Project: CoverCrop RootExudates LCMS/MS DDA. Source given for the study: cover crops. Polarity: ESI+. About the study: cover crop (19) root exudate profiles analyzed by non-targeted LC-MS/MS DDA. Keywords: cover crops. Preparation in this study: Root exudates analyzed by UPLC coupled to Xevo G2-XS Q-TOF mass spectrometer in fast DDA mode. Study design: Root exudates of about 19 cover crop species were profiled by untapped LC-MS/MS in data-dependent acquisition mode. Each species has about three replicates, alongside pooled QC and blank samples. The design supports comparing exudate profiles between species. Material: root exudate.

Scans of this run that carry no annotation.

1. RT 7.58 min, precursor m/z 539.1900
261.086 100
301.117 100
265.109 77
315.132 61
247.067 41
217.099 32
347.113 29
493.161 26
342.800 24
479.222 21
149.025 21
453.126 21
247.079 20
133.084 19
305.104 19
293.097 15
430.140 15
418.115 14

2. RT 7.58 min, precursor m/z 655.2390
339.123 100
340.126 11
207.064 4
89.064 3
637.279 3
265.107 2
288.163 2
413.111 2

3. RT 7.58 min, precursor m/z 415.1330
333.105 100
174.938 13
334.119 11
333.229 3
301.079 3
334.101 2
219.117 2
299.058 2
135.017 2

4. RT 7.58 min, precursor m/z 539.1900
265.109 100
247.067 73
301.116 63
315.136 60
261.086 51
453.112 28
149.028 28
263.124 26
160.088 23
207.075 22
283.059 22
278.180 19
522.270 18
493.137 16
316.132 15
408.189 15
227.113 15
481.272 14

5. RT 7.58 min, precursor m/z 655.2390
339.124 100
340.122 12
340.152 8
540.533 7
655.236 6
243.070 5
340.138 5
615.277 4
266.113 4
594.654 4
365.140 4
99.049 3
496.247 3
522.016 3
384.168 3
434.189 3
225.161 3
353.259 3

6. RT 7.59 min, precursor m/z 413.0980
297.038 100
149.024 87
189.056 44
207.072 33
207.059 26
355.084 17
298.050 12
190.068 9
189.046 9
218.157 7
121.033 7
254.722 7
321.142 7
373.198 7
183.193 6
190.058 5
142.007 5
150.024 5

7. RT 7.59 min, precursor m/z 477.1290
329.137 100
265.115 19
330.141 13
312.127 12
437.186 10
207.072 9
265.092 8
181.083 7
149.026 7
292.149 6
228.176 6
185.124 5
377.144 5
295.167 5
417.228 5
421.100 5
395.102 4
459.241 4

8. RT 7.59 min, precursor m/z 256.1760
199.134 100
185.120 46
199.145 21
200.120 18
184.105 14
198.128 13
213.153 13
157.102 12
254.210 12
186.124 12
200.144 10
226.117 10
200.135 9
238.154 8
241.184 8
105.067 7
198.137 7
151.060 7

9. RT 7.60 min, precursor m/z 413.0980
149.024 100
297.040 77
189.058 42
355.080 25
297.058 24
150.030 19
207.066 18
298.049 17
160.089 11
212.120 11
207.076 9
201.063 7
218.160 7
265.093 6
189.068 6
158.079 6
109.104 5
333.120 5

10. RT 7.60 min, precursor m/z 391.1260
328.273 100
151.119 94
114.089 92
265.230 86
227.171 83
166.123 82
237.102 81
351.134 77
282.268 74
100.050 73
149.029 70
81.076 60
310.045 58
373.139 56
213.180 52
333.170 48
279.123 44
245.114 43

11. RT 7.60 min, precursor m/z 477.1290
329.134 100
329.151 53
312.133 18
437.193 13
330.151 13
330.136 11
437.112 11
208.067 10
250.124 9
437.223 9
229.146 8
149.025 8
459.246 8
298.260 7
436.234 7
265.109 6
375.191 6
259.133 6

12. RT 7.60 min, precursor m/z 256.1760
199.135 100
185.119 49
213.154 25
185.128 22
198.129 21
171.106 18
212.144 15
241.179 14
242.123 14
256.175 9
242.192 9
157.107 8
183.116 8
213.103 8
240.179 8
242.182 8
238.163 7
200.140 7
